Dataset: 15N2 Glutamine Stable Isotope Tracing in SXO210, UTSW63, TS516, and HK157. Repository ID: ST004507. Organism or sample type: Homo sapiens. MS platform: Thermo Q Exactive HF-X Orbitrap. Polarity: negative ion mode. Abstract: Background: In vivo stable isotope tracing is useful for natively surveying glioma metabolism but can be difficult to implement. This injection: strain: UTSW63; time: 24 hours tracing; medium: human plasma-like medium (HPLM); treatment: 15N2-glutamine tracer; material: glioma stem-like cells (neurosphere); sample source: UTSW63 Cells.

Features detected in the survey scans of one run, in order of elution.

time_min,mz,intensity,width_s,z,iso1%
2.82,109.002,3.9e4,22,-,-
2.82,101.923,3.8e4,6,-,-
2.82,198.014,3.7e4,20,-,-
2.82,141.013,3.2e4,14,-,-
2.84,105.920,1.9e5,8,-,-
2.84,212.027,1.2e5,20,-,-
2.84,121.944,1.2e5,152,-,-
2.84,278.845,5.7e4,16,-,-
2.84,162.960,4.4e4,54,-,-
2.84,137.035,4.2e4,25,-,-
2.84,114.980,4.0e4,51,-,-
2.84,158.126,3.8e4,18,-,-
2.84,367.033,3.6e4,15,-,-
2.84,203.021,3.3e4,8,-,-
2.86,131.071,4.5e4,41,-,-
2.86,185.005,3.9e4,9,-,-
2.86,150.056,3.6e4,7,-,-
2.86,116.080,3.6e4,13,-,-
2.88,277.184,6.6e4,25,-,-
2.90,94.925,1.1e5,85,-,-
2.90,168.985,7.3e4,55,-,-
2.90,166.016,6.1e4,16,-,-
2.90,212.004,4.2e4,48,-,-
2.92,125.996,8.8e4,55,-,-
2.92,223.099,5.4e4,35,-,-
2.92,269.248,4.6e4,65,-,-
2.92,233.103,4.4e4,23,-,-
2.92,134.925,4.0e4,53,-,-
2.92,94.985,3.9e4,11,-,-
2.92,277.129,3.8e4,12,-,-
2.92,248.057,3.6e4,25,-,-
2.94,167.010,7.6e4,103,-,-
2.94,225.007,5.0e4,16,-,-
2.94,141.020,4.8e4,72,-,-
2.94,223.919,4.5e4,54,-,-
2.96,134.973,3.5e5,109,1,13
2.96,354.052,1.5e5,29,-,-
2.96,185.082,7.1e4,50,-,-
2.96,254.874,5.6e4,37,-,-
2.96,143.991,4.3e4,90,-,-
2.98,214.144,1.3e5,34,-,-
2.98,161.018,5.1e4,36,-,-
2.98,164.049,4.9e4,47,-,-
2.98,236.021,4.8e4,43,-,-
2.98,73.018,4.4e4,11,-,-
3.00,115.040,3.7e5,21,-,-
3.00,96.977,2.7e5,5,-,-
3.00,168.066,1.6e5,16,-,-
3.00,185.014,9.7e4,41,-,-
3.00,160.512,6.3e4,60,-,-
3.00,375.031,5.9e4,37,-,-
3.00,170.019,4.7e4,55,-,-
3.00,313.078,4.1e4,36,-,-
3.00,233.924,4.0e4,43,-,-
3.00,154.087,3.8e4,29,-,-
3.00,752.560,3.7e4,13,-,-
3.00,184.984,3.5e4,37,-,-
3.00,355.044,3.2e4,23,-,-
3.00,241.885,3.2e4,34,-,-
3.01,367.052,1.7e5,150,-,-
3.01,168.913,9.4e4,77,-,-
3.01,702.508,5.3e4,54,-,-
3.01,818.592,4.6e4,37,-,-
3.01,391.004,4.5e4,35,-,-
3.01,385.111,4.4e4,56,-,-
3.01,170.910,4.3e4,25,-,-
3.01,76.971,4.3e4,8,-,-
3.01,125.006,4.1e4,34,-,-
3.01,742.539,4.0e4,19,-,-
3.01,314.927,3.9e4,36,-,-
3.01,269.043,3.7e4,43,-,-
3.01,155.037,3.6e4,26,-,-
3.01,311.295,3.4e4,7,-,-
3.01,221.082,3.3e4,27,-,-
3.03,124.973,2.1e5,16,-,-
3.03,125.007,5.1e4,33,-,-
3.03,136.995,3.3e4,7,-,-
3.05,198.965,6.0e4,32,-,-
3.05,223.030,4.9e4,26,-,-
3.05,178.016,4.6e4,57,-,-
3.05,192.903,4.6e4,88,-,-
3.05,80.012,4.4e4,32,-,-
3.05,159.066,4.3e4,11,-,-
3.05,279.232,3.8e4,9,-,-
3.05,92.025,3.7e4,32,-,-
3.05,208.997,3.5e4,23,-,-
3.05,193.015,3.4e4,6,-,-
3.05,297.243,3.2e4,13,-,-
3.07,96.977,2.8e5,34,-,-
3.07,108.902,9.0e4,60,-,-
3.07,152.986,6.6e4,9,-,-
3.07,289.011,5.7e4,99,-,-
3.07,136.969,5.4e4,41,-,-
3.07,233.041,5.1e4,103,-,-
3.07,122.967,4.4e4,70,-,-
3.07,240.904,4.1e4,33,-,-
3.07,170.996,4.1e4,16,-,-
3.07,146.024,3.9e4,13,-,-
3.09,194.940,1.4e5,69,-,-
3.09,254.906,5.7e4,50,-,-
